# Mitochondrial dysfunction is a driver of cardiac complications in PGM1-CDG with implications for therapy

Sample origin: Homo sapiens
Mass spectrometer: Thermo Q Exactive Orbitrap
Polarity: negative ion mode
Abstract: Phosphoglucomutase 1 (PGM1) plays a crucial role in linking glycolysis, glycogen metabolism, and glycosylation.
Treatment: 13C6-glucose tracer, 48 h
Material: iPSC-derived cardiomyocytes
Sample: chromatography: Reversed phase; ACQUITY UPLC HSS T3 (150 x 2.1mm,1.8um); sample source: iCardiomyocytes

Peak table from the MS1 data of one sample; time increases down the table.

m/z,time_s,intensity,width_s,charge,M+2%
155.002,617,6.6e6,11,-,-
130.944,618,1.0e7,2,-,-
169.012,618,9.7e6,3,-,-
96.971,619,7.9e5,3,-,-
262.970,620,4.8e5,22,-,-
130.944,621,1.2e7,8,-,-
169.012,621,1.1e7,3,-,-
197.007,621,8.9e6,7,1,1
155.002,621,7.7e6,5,-,-
182.997,621,1.3e6,24,-,-
89.013,621,6.3e5,21,-,-
119.035,621,6.2e6,15,-,-
184.986,621,2.2e6,20,-,-
144.967,621,8.0e5,27,-,-
206.967,622,3.1e6,24,-,-
199.022,622,1.2e6,36,-,-
105.019,622,6.8e5,57,-,-
540.054,624,1.1e6,14,1,-
259.022,624,1.0e6,28,-,-
246.134,624,5.7e5,28,-,-
760.077,624,7.9e5,17,1,-
711.089,624,4.9e5,10,2,-
993.649,624,4.9e5,7,2,-
662.102,625,1.5e7,12,1,3
73.569,625,5.6e5,11,-,-
169.012,625,1.1e7,5,-,-
197.007,625,8.5e6,5,-,-
662.603,625,2.2e6,7,1,-
213.038,625,1.6e6,57,-,-
279.009,625,6.1e5,24,-,-
155.002,626,7.1e6,3,-,-
170.015,628,6.2e5,68,-,-
199.038,628,1.8e6,14,1,-
130.944,630,1.2e7,4,-,-
155.002,632,8.6e6,5,-,-
142.051,633,5.0e5,92,-,-
89.024,635,1.5e7,26,-,-
130.944,635,1.4e7,12,-,-
100.934,635,6.7e6,82,-,-
119.035,635,6.4e6,31,-,-
194.095,635,1.3e6,56,-,-
115.040,635,3.2e6,161,-,-
251.015,636,1.0e6,79,-,-
133.051,636,1.3e6,107,-,-
154.996,636,4.8e5,79,-,-
300.127,637,1.1e6,89,-,-
168.991,637,4.6e5,20,-,-
185.043,640,3.6e6,75,-,-
99.926,641,2.8e6,281,-,-
122.061,641,5.8e5,476,-,-
145.062,641,1.9e6,120,1,-
158.893,641,7.5e5,90,-,-
156.001,642,5.5e5,194,-,-
201.904,643,6.5e5,148,-,-
161.894,644,7.6e5,221,-,-
155.002,644,1.0e7,27,1,-
89.025,645,1.1e7,3,-,-
223.020,645,2.0e6,212,-,-
115.920,645,6.2e5,3,-,-
198.905,645,5.9e5,145,-,-
94.030,646,2.4e6,917,-,-
100.934,648,6.8e6,22,-,-
204.904,648,9.7e5,149,-,-
190.072,652,1.7e6,14,1,-
169.012,655,1.0e7,25,-,-
295.042,655,9.2e6,16,1,8
122.025,655,5.0e6,163,-,-
121.030,655,5.0e6,164,-,-
132.924,655,4.9e6,92,-,-
162.894,655,2.1e6,238,-,-
113.926,655,2.0e6,248,-,-
160.893,655,1.5e6,213,-,-
159.894,655,1.4e6,220,-,-
156.895,655,1.3e6,218,-,-
161.046,655,1.3e6,20,-,-
164.896,655,8.1e5,211,-,-
176.909,655,8.1e5,221,-,-
202.903,655,7.2e5,141,-,-
158.893,655,6.7e5,9,-,-
168.067,655,6.5e5,219,-,-
136.040,655,8.8e5,270,-,-
317.024,655,6.3e5,14,-,-
332.199,659,5.6e5,68,-,-
169.012,661,8.8e6,3,-,-
323.028,661,5.1e5,19,-,-
130.944,663,1.2e7,8,-,-
169.012,665,8.9e6,4,-,-
158.893,665,6.2e5,3,-,-
96.970,666,1.5e7,5,-,-
130.944,666,1.3e7,6,-,-
89.024,666,1.0e7,13,-,-
155.002,666,9.1e6,21,-,-
101.024,666,6.6e6,61,-,-
119.035,666,6.1e6,14,-,-
145.051,666,1.9e6,24,1,-
169.012,668,8.9e6,3,-,-
173.910,670,4.8e5,215,-,-
96.970,672,1.4e7,5,-,-
160.062,672,1.9e6,16,1,-
96.970,675,1.4e7,3,-,-
